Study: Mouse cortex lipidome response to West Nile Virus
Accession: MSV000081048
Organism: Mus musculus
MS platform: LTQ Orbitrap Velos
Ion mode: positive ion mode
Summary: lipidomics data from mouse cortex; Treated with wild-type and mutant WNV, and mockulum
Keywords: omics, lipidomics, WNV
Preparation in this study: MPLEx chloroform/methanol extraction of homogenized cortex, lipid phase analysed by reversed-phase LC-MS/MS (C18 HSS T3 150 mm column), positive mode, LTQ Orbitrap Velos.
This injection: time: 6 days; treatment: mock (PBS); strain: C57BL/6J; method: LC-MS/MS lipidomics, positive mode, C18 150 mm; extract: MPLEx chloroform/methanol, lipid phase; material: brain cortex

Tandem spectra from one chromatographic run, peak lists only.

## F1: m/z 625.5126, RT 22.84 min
(185.9440,46)
(202.9955,41)
(269.3052,35)
(355.2288,37)
(404.4087,62)
(447.4573,44)
(458.4594,73)
(462.9574,60)
(467.4675,55)
(497.5089,82)
(498.3367,56)
(525.3798,45)
(546.3026,39)
(559.4459,47)
(589.7126,44)
(607.4782,81)
(608.4780,100)
(616.4304,49)

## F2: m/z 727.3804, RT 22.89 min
(177.9712,3)
(184.0729,9)
(227.2016,3)
(228.2651,3)
(299.0512,3)
(313.1199,7)
(314.0701,3)
(358.1383,3)
(369.1809,43)
(430.8365,3)
(446.8676,3)
(487.2734,4)
(557.2068,23)
(563.6804,3)
(613.2673,76)
(669.3289,100)
(670.3345,4)
(727.3822,9)

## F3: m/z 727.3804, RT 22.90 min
(183.9651,8)
(265.1026,5)
(410.9487,4)
(460.6866,8)
(507.3486,4)
(570.5344,6)
(606.6980,6)
(628.5573,31)
(629.5786,5)
(630.5435,8)
(633.3615,5)
(634.5651,4)
(669.3589,100)
(671.2961,4)
(676.5977,6)
(691.5413,9)
(708.6528,6)
(709.6293,10)

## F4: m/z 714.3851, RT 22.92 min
(276.2166,3)
(411.3788,3)
(491.3430,4)
(508.5506,3)
(524.3334,18)
(573.2986,3)
(602.3170,3)
(611.2531,2)
(639.5908,3)
(658.4355,4)
(669.3743,100)
(670.4503,2)
(696.5232,3)

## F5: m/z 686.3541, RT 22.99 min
(237.8769,34)
(275.2214,63)
(342.3543,50)
(349.3994,72)
(357.1583,25)
(378.1962,29)
(388.2625,38)
(430.7455,46)
(432.0889,39)
(495.9755,34)
(533.4358,43)
(560.3532,88)
(605.6016,35)
(628.6279,50)
(644.2037,34)
(668.6609,37)
(669.6028,32)
(670.6545,100)

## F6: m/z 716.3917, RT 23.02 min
(181.0252,12)
(184.0726,32)
(245.0931,4)
(283.1081,6)
(284.1122,5)
(313.1189,13)
(314.1222,13)
(315.1238,7)
(369.1811,33)
(370.1842,50)
(371.1866,39)
(557.2095,4)
(558.2069,22)
(559.2103,39)
(614.2692,38)
(615.2725,100)
(670.3298,10)
(671.3348,77)

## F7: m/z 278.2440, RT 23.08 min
(124.0296,4)
(137.0918,4)
(139.1128,6)
(145.1659,5)
(157.0189,3)
(163.1464,3)
(166.1482,8)
(170.1721,5)
(173.0395,3)
(182.1325,5)
(219.1813,5)
(236.1936,6)
(242.1995,4)
(243.1244,29)
(250.0972,4)
(260.2590,12)
(261.1669,100)
(262.1597,3)

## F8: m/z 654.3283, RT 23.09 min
(187.2373,9)
(296.2029,34)
(311.3168,27)
(314.2104,14)
(327.3741,20)
(341.3237,64)
(414.1003,54)
(436.1560,48)
(465.1279,28)
(568.2098,48)
(617.5876,100)
(619.4517,31)
(635.8464,92)
(636.4802,82)
(637.3027,91)

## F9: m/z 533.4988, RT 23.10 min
(181.0589,3)
(204.9452,3)
(254.1928,8)
(278.2660,27)
(327.2043,7)
(358.9852,3)
(417.2824,7)
(432.3006,14)
(457.5475,3)
(461.3279,19)
(463.1629,4)
(472.4934,3)
(477.3744,6)
(488.2527,100)
(489.3437,5)
(514.6722,8)
(515.4384,6)
(516.5980,25)

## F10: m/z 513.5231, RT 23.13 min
(256.2376,54)
(257.2522,100)
(258.2451,48)

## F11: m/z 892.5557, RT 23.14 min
(181.1704,2)
(184.0721,6)
(256.2621,41)
(257.2657,16)
(258.2708,5)
(369.3494,3)
(393.0858,10)
(451.3263,2)
(458.3642,2)
(469.1122,2)
(525.1773,25)
(580.2279,3)
(581.2405,100)
(613.2478,2)
(635.2837,6)
(636.2888,19)
(637.2993,41)
(804.6496,2)

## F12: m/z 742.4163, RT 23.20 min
(110.0597,8)
(184.0726,36)
(221.0831,24)
(257.2601,4)
(264.0602,6)
(313.1191,4)
(319.1080,9)
(341.3020,4)
(369.1815,34)
(375.1703,100)
(431.2331,38)
(557.2046,24)
(601.3788,5)
(613.2672,83)
(657.2644,5)
(669.3295,94)
(681.3400,6)
(698.3943,4)

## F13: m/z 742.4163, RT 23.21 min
(558.8347,3)
(620.8184,2)
(645.5938,3)
(658.3276,2)
(669.3759,22)
(670.3645,100)
(698.4996,2)
(700.6208,3)
(724.4758,3)
(725.5017,12)

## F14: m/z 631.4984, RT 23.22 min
(104.1068,3)
(194.1144,2)
(206.1147,4)
(208.1304,2)
(220.1301,9)
(234.1461,1)
(250.1406,3)
(264.1565,5)
(278.1721,2)
(318.2395,4)
(320.2559,1)
(334.2346,6)
(350.2295,2)
(389.2762,15)
(487.2786,4)
(487.3855,4)
(546.3518,1)
(631.5003,100)

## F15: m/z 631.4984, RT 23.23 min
(220.0609,17)
(250.1364,9)
(264.1185,7)
(317.2340,8)
(318.2142,70)
(319.2121,8)
(320.2457,22)
(334.2302,100)
(336.2004,14)
(350.2356,11)
(352.2372,7)
(376.3003,7)
(389.2801,91)
(447.2574,8)
(487.5020,14)
(531.4391,8)
(546.4134,40)
(613.5866,18)

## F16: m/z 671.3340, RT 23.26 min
(181.0253,19)
(182.0292,4)
(245.0928,4)
(246.0966,3)
(283.1084,6)
(284.1117,6)
(285.1152,4)
(313.1186,15)
(314.1223,21)
(315.1246,10)
(369.1812,31)
(370.1844,55)
(371.1870,47)
(558.2074,22)
(559.2103,47)
(614.2702,22)
(615.2730,100)
(671.3351,52)

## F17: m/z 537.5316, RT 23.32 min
(109.1009,7)
(149.0444,29)
(225.0439,5)
(247.2408,13)
(256.2625,100)
(265.2526,9)
(281.0495,20)
(282.0510,24)
(282.2785,26)
(282.7235,9)
(299.0601,32)
(300.0608,33)
(345.9712,7)
(360.0298,6)
(410.3521,8)
(416.0351,22)
(419.8517,5)
(505.3643,8)

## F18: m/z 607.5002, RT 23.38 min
(212.0637,13)
(277.1136,17)
(280.2158,21)
(292.2238,14)
(294.1547,73)
(296.3152,26)
(310.1740,11)
(312.1706,12)
(328.2724,53)
(420.5099,10)
(466.4146,11)
(491.4431,92)
(509.4482,21)
(571.4964,20)
(572.3785,11)
(589.4844,100)
(590.4191,42)
(607.4954,82)

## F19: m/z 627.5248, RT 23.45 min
(269.2413,14)
(330.2805,6)
(331.4113,6)
(341.3585,100)
(343.2800,6)
(372.2891,12)
(383.3271,6)
(429.3523,7)
(458.3234,9)
(486.5026,5)
(502.5511,6)
(540.5259,8)
(548.5057,5)
(566.4329,8)
(567.6270,19)
(568.3834,6)
(609.4857,9)
(610.6059,10)

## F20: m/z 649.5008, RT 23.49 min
(180.0989,38)
(184.0726,21)
(194.1144,100)
(195.1179,22)
(206.1143,67)
(207.1179,25)
(220.1301,67)
(221.1333,32)
(222.1095,18)
(223.1170,39)
(224.1222,31)
(227.1993,13)
(318.2392,19)
(319.2428,14)
(320.2548,29)
(336.2495,34)
(351.2317,15)
(649.5080,81)

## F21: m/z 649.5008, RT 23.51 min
(184.0618,47)
(251.2292,37)
(278.2456,29)
(296.3015,36)
(313.2087,33)
(336.4023,100)
(337.2541,26)
(438.3441,43)
(459.4285,25)
(491.4473,30)
(519.3248,32)
(521.4937,36)
(548.4006,30)
(549.5038,38)
(575.6301,30)
(593.5055,38)
(605.3622,41)
(616.4429,73)

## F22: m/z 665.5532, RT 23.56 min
(185.2164,13)
(294.2063,11)
(328.1906,9)
(354.3128,20)
(368.3891,21)
(379.9988,12)
(410.1398,19)
(491.4510,57)
(527.4609,10)
(591.4175,25)
(605.5016,31)
(607.3865,16)
(608.2672,41)
(623.1653,21)
(627.0471,8)
(633.7234,22)
(647.3077,100)
(648.6385,37)

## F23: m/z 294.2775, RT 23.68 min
(123.0045,6)
(135.0810,6)
(156.0264,7)
(170.1108,9)
(179.1981,7)
(182.0822,15)
(184.0812,6)
(193.1535,6)
(196.0924,14)
(198.1921,5)
(210.1197,10)
(224.2132,6)
(245.2388,5)
(259.1325,39)
(263.1835,5)
(265.1961,43)
(276.2029,35)
(277.1524,100)

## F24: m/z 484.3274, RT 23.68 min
(113.0954,2)
(193.0645,2)
(194.7727,2)
(231.8070,2)
(312.3156,5)
(341.3033,28)
(342.3074,18)
(343.3102,100)

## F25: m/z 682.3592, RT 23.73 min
(310.3473,41)
(341.3911,30)
(380.2113,21)
(391.6600,78)
(425.3985,32)
(487.8916,23)
(561.4954,15)
(562.2184,22)
(584.5869,100)
(590.5352,30)
(621.2100,46)
(622.1816,31)
(623.5363,55)
(628.4871,27)
(637.3244,40)
(649.5997,40)
(663.6936,15)
(664.5184,21)

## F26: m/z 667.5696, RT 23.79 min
(210.1261,20)
(279.2527,15)
(300.1818,28)
(327.1942,29)
(341.4153,27)
(344.3358,23)
(400.8720,21)
(507.5176,34)
(527.3864,41)
(547.4445,18)
(562.1744,21)
(599.3622,35)
(607.2387,100)
(611.3046,23)
(644.1901,12)
(648.5533,27)
(649.9243,21)
(652.3597,12)

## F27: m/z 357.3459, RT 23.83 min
(92.9694,4)
(109.1001,6)
(115.0385,100)
(201.1154,5)
(275.9785,5)
(285.0091,10)
(286.0080,10)
(286.3582,4)
(287.0054,52)
(298.1253,5)
(330.2731,4)
(340.8658,6)
(341.2979,8)
(352.9417,6)

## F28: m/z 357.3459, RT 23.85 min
(126.9690,5)
(199.1277,15)
(205.2123,33)
(227.2662,28)
(237.0594,29)
(239.1931,24)
(245.0944,32)
(266.9755,15)
(267.9745,49)
(268.8944,34)
(275.1972,41)
(299.2326,22)
(311.1938,35)
(315.2209,34)
(339.2713,100)
(340.1998,20)

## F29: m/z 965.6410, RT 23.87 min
(227.1282,18)
(228.1650,5)
(255.2514,6)
(341.2145,11)
(342.2640,14)
(343.3379,5)
(464.3577,20)
(465.4017,19)
(466.3966,11)
(482.3466,61)
(483.2692,100)
(484.3210,59)
(859.8093,4)
(907.6349,4)
(930.6050,4)
(934.8608,4)
(947.6515,13)
(948.7032,9)

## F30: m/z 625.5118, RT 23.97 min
(219.0922,29)
(310.3179,34)
(339.2256,100)
(342.3761,24)
(344.2005,28)
(357.9833,19)
(369.4180,30)
(453.5295,30)
(468.0823,17)
(471.1916,18)
(486.3457,21)
(525.6193,23)
(527.1815,15)
(539.7509,37)
(570.5405,18)
(594.2918,31)
(607.6599,36)
(608.3249,58)

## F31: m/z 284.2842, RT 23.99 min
(115.0568,2)
(150.1840,3)
(186.2103,2)
(228.2661,2)
(247.2897,6)
(248.2817,5)
(249.2791,45)
(267.2567,100)

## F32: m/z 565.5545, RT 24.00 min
(266.3314,4)
(282.2492,62)
(283.2526,100)
(284.2578,56)
(425.4645,2)
(505.4652,2)
(547.4200,3)

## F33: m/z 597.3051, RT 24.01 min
(151.0954,11)
(312.3140,12)
(317.2305,17)
(341.3033,49)
(342.3068,100)
(455.1347,94)
(553.2059,13)
(581.2126,15)

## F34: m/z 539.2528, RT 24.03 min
(131.0461,3)
(159.0000,39)
(174.9371,12)
(231.0511,28)
(253.0396,16)
(287.1326,3)
(483.1397,100)

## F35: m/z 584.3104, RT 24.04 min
(286.0759,10)
(304.2448,10)
(415.2902,11)
(442.3923,12)
(443.0908,72)
(481.3123,11)
(486.4650,17)
(499.5127,10)
(510.4370,16)
(513.4144,11)
(526.3951,17)
(527.2806,40)
(528.2186,100)
(530.5187,10)
(539.5695,16)
(540.5538,12)
(565.4869,19)
(566.3835,42)

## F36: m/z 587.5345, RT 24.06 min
(320.0601,9)
(341.3535,14)
(342.2875,10)
(396.4239,21)
(446.2360,8)
(447.3448,16)
(487.4552,8)
(489.3846,17)
(499.3558,7)
(513.3336,9)
(527.3602,19)
(538.8865,6)
(542.2838,19)
(545.3695,16)
(552.4730,14)
(569.4046,100)
(570.4609,37)
(579.0646,7)

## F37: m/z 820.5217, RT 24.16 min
(348.3915,13)
(358.2677,10)
(479.4057,13)
(538.2562,19)
(539.2462,38)
(543.5554,12)
(628.4700,9)
(635.6930,21)
(656.4312,11)
(658.4885,18)
(676.4503,9)
(679.5665,55)
(722.5427,18)
(759.4586,14)
(761.4734,72)
(777.6078,25)
(784.6764,15)
(802.6088,100)

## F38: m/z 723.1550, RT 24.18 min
(97.0191,7)
(108.9113,7)
(174.8096,7)
(184.0728,30)
(203.9458,6)
(224.0847,6)
(261.8697,6)
(282.7390,5)
(301.2514,100)
(400.9169,6)
(418.7883,6)
(434.2539,6)
(441.8898,15)
(478.1321,9)
(625.5104,10)
(656.5931,6)
(666.9905,6)

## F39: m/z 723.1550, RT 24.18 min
(177.1240,19)
(426.9736,38)
(438.1883,21)
(441.2417,28)
(450.4510,17)
(490.3568,19)
(551.4023,22)
(581.4107,17)
(587.7774,21)
(599.3298,22)
(622.3615,18)
(624.5126,52)
(625.4493,85)
(652.4562,25)
(665.9988,37)
(668.3583,22)
(704.4327,100)
(705.5778,87)

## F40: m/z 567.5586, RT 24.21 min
(282.1772,7)
(333.3190,14)
(343.3166,11)
(372.3540,17)
(423.4749,16)
(426.4213,36)
(427.4359,14)
(432.2666,10)
(469.7055,16)
(482.3558,21)
(487.3565,8)
(495.4875,79)
(496.9727,27)
(507.2777,17)
(526.3015,9)
(532.5224,8)
(535.4369,10)
(549.3786,100)

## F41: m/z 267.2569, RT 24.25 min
(99.1162,2)
(110.0369,4)
(111.0327,12)
(140.1301,3)
(142.0015,3)
(143.0820,3)
(150.1481,5)
(151.1728,8)
(152.1664,3)
(163.0537,6)
(169.0727,2)
(179.1683,3)
(193.2108,5)
(221.2333,3)
(247.2685,11)
(249.2659,100)

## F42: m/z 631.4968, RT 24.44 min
(194.1145,4)
(206.1144,14)
(207.1170,1)
(208.1300,3)
(220.1301,18)
(221.1352,2)
(234.1460,3)
(236.1251,2)
(250.1405,22)
(262.1404,1)
(263.1443,1)
(318.2392,9)
(320.2547,4)
(334.2342,9)
(350.2294,1)
(363.2601,1)
(487.3852,1)
(631.4996,100)

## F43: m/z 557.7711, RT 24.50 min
(133.0164,10)
(297.0023,7)
(313.1026,95)
(313.9892,9)
(340.0511,7)
(341.3046,9)
(433.1780,7)
(474.3788,8)
(501.2326,68)
(502.2473,18)
(512.4667,8)
(522.6473,26)
(523.5518,26)
(539.6644,19)
(540.6136,100)
(541.4337,39)
(550.2723,8)
(554.9365,11)

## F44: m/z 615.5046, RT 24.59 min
(314.0897,3)
(318.2659,19)
(319.3470,9)
(334.3068,24)
(335.2296,16)
(337.3696,4)
(371.1970,5)
(558.2628,27)
(559.2431,100)
(560.3191,8)
(573.5124,5)

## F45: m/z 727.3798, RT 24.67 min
(184.0225,100)
(335.0706,9)
(387.3053,10)
(460.4869,10)
(536.4149,9)
(585.3963,17)
(604.5634,11)
(606.9549,12)
(628.6366,87)
(629.5744,32)
(667.9125,8)
(668.7189,13)
(669.5493,19)
(682.4196,11)
(683.4325,9)
(684.6296,17)
(695.4071,11)
(709.3678,44)

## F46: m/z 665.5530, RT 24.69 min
(329.3383,12)
(400.1672,20)
(407.1057,18)
(465.2484,12)
(468.2879,30)
(539.3183,27)
(541.3719,21)
(547.1736,13)
(564.7834,15)
(570.3708,24)
(575.4945,11)
(580.4316,23)
(583.6233,13)
(609.4639,100)
(621.3666,14)
(623.4297,21)
(638.9120,16)
(651.8839,20)

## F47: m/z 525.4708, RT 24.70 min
(435.4106,100)
(436.4449,2)
(467.3897,2)
(469.1577,16)
(470.2185,3)
(480.3182,3)
(493.5526,8)
(507.3353,9)

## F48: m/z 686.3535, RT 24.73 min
(348.2670,52)
(359.1717,34)
(395.4478,36)
(401.2749,100)
(407.7561,20)
(429.0122,36)
(431.3091,29)
(496.3074,87)
(562.3631,31)
(565.5139,39)
(600.6356,19)
(629.6973,22)
(632.5245,27)
(642.3073,20)
(650.4893,60)
(653.4390,52)
(668.4108,77)
(669.5327,21)

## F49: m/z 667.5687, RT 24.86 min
(206.9263,13)
(315.0254,17)
(327.1683,33)
(360.8304,12)
(386.2706,15)
(387.2523,36)
(478.1105,29)
(522.2091,13)
(569.2232,27)
(570.4800,50)
(583.3537,49)
(595.4609,18)
(606.3829,42)
(607.4888,100)
(610.3104,17)
(635.3568,20)
(636.0778,24)
(637.3771,28)

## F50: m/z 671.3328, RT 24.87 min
(181.0252,24)
(182.0287,8)
(245.0924,5)
(246.0961,5)
(283.1084,10)
(284.1118,8)
(285.1144,4)
(313.1189,18)
(314.1221,24)
(315.1245,13)
(369.1809,43)
(370.1844,67)
(371.1868,57)
(558.2073,28)
(559.2100,56)
(614.2698,25)
(615.2726,100)
(671.3351,46)

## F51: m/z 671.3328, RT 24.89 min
(370.2232,3)
(371.2115,2)
(558.3364,3)
(559.1888,4)
(614.2346,34)
(615.2495,100)
(615.8590,3)

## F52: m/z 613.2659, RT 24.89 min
(175.0151,2)
(181.0253,10)
(189.0304,4)
(227.0460,5)
(239.0461,2)
(245.0926,9)
(257.0560,3)
(283.1082,14)
(297.1239,3)
(313.1189,100)
(327.1341,3)
(332.2181,3)
(369.1811,36)
(501.1417,9)
(557.2046,78)
(613.2665,33)

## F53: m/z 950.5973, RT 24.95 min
(434.8231,12)
(619.7715,15)
(669.4191,26)
(858.5488,24)
(863.5139,83)
(864.9922,30)
(865.8811,35)
(868.4916,18)
(891.6409,19)
(892.4955,13)
(904.6324,22)
(906.4723,26)
(907.5883,13)
(908.6006,13)
(914.5873,23)
(932.4073,100)
(933.4874,27)
(934.1752,16)

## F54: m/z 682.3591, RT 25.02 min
(115.0749,3)
(117.0908,3)
(165.0303,6)
(167.9789,3)
(175.1326,3)
(241.0609,6)
(297.1236,11)
(337.0235,2)
(353.1862,70)
(393.0837,7)
(449.2390,6)
(510.2909,10)
(525.1667,22)
(525.2305,14)
(581.2273,100)
(581.3014,52)
(637.3488,78)
(682.3549,4)

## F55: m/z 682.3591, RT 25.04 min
(241.2632,25)
(342.3036,27)
(393.2638,33)
(397.8792,25)
(401.3630,38)
(432.3734,41)
(458.3615,23)
(508.4885,51)
(510.4088,100)
(549.2755,68)
(551.4454,30)
(572.4335,65)
(584.5974,29)
(602.4543,37)
(622.3829,72)
(645.8023,26)
(663.5923,28)
(664.5014,39)

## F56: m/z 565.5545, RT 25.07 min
(248.1955,3)
(266.3274,4)
(282.2145,50)
(283.2437,100)
(284.2426,51)

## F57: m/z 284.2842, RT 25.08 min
(128.1508,2)
(137.0700,2)
(138.1201,2)
(143.1607,2)
(150.1430,2)
(157.0870,3)
(164.1316,3)
(171.1917,2)
(185.1461,2)
(199.1768,3)
(247.1741,6)
(248.2086,17)
(249.1927,50)
(266.2272,31)
(267.1974,100)

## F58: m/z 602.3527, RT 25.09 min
(165.9705,13)
(219.1107,2)
(241.0760,3)
(384.1943,46)
(602.3494,100)

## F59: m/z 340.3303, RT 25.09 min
(93.9768,39)
(95.0852,80)
(97.0620,41)
(97.1014,64)
(109.1008,51)
(171.9979,36)
(184.1049,52)
(265.2553,72)
(273.3188,43)
(322.3109,62)
(324.9854,100)

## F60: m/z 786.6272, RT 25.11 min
(184.0728,11)
(191.1152,4)
(194.1146,14)
(206.1145,7)
(209.1255,3)
(210.1094,4)
(220.1302,39)
(293.2192,5)
(307.2347,10)
(318.2398,3)
(320.2553,6)
(348.2498,100)
(461.3704,5)
(473.3702,6)
(489.3653,25)
(786.6312,69)

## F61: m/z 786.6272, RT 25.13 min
(220.0955,6)
(293.3234,5)
(307.2173,9)
(320.3219,18)
(348.2134,80)
(457.3383,7)
(461.4418,16)
(473.4198,35)
(489.3615,100)
(490.3593,5)
(496.4550,7)
(505.4364,7)
(618.5222,4)
(632.5619,6)
(645.5565,8)
(670.5765,7)
(727.3872,52)
(768.6859,10)

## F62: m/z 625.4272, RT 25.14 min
(95.0854,32)
(104.0590,21)
(116.9705,22)
(219.1730,100)
(231.8995,25)
(330.2023,64)
(334.2328,70)
(384.1015,22)
(384.6605,22)
(481.7843,24)
(578.4716,70)
(592.5019,24)

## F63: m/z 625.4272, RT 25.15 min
(140.0877,11)
(205.0816,14)
(275.1855,12)
(302.0884,14)
(332.2892,12)
(335.3688,13)
(339.0927,54)
(344.2878,16)
(369.3032,25)
(407.2028,16)
(438.3432,12)
(503.4534,17)
(525.5498,12)
(546.2199,23)
(589.7067,19)
(593.3416,24)
(607.1251,14)
(608.3016,100)

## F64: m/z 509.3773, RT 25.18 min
(104.1067,3)
(124.9994,3)
(181.0257,1)
(184.0728,17)
(185.0764,2)
(240.0989,1)
(437.3220,14)
(453.2136,1)
(490.4015,1)
(491.4041,1)
(509.3791,100)

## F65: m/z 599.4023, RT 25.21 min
(106.8739,2)
(127.8305,2)
(218.2161,2)
(219.1734,95)
(220.1768,100)
(221.1801,40)
(313.2704,4)
(318.2265,2)
(320.2201,4)
(344.1978,5)
(353.1890,3)
(456.2709,2)
(470.9104,2)
(543.1924,5)

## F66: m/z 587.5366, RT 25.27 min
(306.2504,9)
(344.2904,5)
(368.4467,5)
(392.3074,9)
(427.4114,4)
(488.8495,4)
(489.5547,5)
(528.3534,3)
(531.2435,4)
(532.3455,3)
(535.4553,13)
(545.3329,11)
(556.8754,4)
(558.4048,5)
(559.1091,6)
(560.2393,3)
(570.3586,19)
(587.5283,100)

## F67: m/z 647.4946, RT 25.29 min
(94.0261,19)
(136.0727,36)
(180.0987,20)
(194.1142,22)
(206.1145,21)
(209.1014,100)
(220.1299,25)
(222.1088,24)
(236.1248,19)
(238.1040,24)
(280.1506,28)
(318.2393,43)
(334.2342,33)
(337.2086,46)
(350.2292,29)
(614.4932,22)
(615.5026,30)
(647.4920,91)

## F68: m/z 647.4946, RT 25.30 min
(320.3429,1)
(337.2199,2)
(350.4279,1)
(367.2208,2)
(421.5023,1)
(445.4976,1)
(460.6532,1)
(506.5221,2)
(520.6399,1)
(523.4501,1)
(531.4227,1)
(591.3020,1)
(604.6000,1)
(614.7635,2)
(615.6395,1)
(616.5931,1)
(629.4471,2)
(647.4993,100)

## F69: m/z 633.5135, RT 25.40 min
(265.2592,24)
(293.3211,100)
(338.3698,20)
(349.3635,49)
(352.1935,21)
(441.2882,15)
(463.4040,21)
(503.5465,15)
(506.2948,20)
(597.2343,17)
(615.7102,46)
(616.6152,66)

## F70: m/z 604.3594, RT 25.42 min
(95.0850,1)
(109.1012,1)
(121.1002,1)
(166.0219,10)
(167.0258,2)
(168.0263,1)
(219.1734,3)
(220.1772,3)
(221.1803,1)
(265.2518,1)
(301.2103,4)
(326.2416,17)
(337.2563,1)
(348.1875,2)
(384.1885,3)
(385.1912,6)
(386.1933,4)
(604.3609,100)

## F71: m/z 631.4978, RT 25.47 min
(180.0989,2)
(192.0990,3)
(194.1142,8)
(206.1143,22)
(208.1302,2)
(220.1298,17)
(236.1248,12)
(248.1252,3)
(249.1283,2)
(302.2448,2)
(318.2393,7)
(320.2546,5)
(334.2344,7)
(336.2504,2)
(350.2290,1)
(460.3756,2)
(487.3849,3)
(631.4992,100)

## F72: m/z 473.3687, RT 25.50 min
(191.1148,12)
(210.1092,15)
(473.3695,100)

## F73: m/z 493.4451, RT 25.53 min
(95.0853,5)
(96.8787,6)
(101.9192,4)
(128.9536,10)
(154.1220,56)
(159.8195,6)
(171.1485,100)
(181.1541,5)
(243.9829,5)
(247.2331,8)
(247.9447,6)
(362.9966,6)
(364.0578,5)
(394.8864,5)
(399.4464,5)
(435.3887,14)
(436.5257,7)
(482.0420,5)

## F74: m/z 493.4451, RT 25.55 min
(283.0508,5)
(335.1465,4)
(379.4624,5)
(393.1287,3)
(395.2044,4)
(403.3991,5)
(421.4425,100)
(430.2555,4)
(433.3939,10)
(435.4339,89)
(437.2600,7)
(439.3079,9)
(448.1149,3)
(449.3807,8)
(466.4599,4)
(475.4474,48)
(476.5432,21)
(493.4525,87)
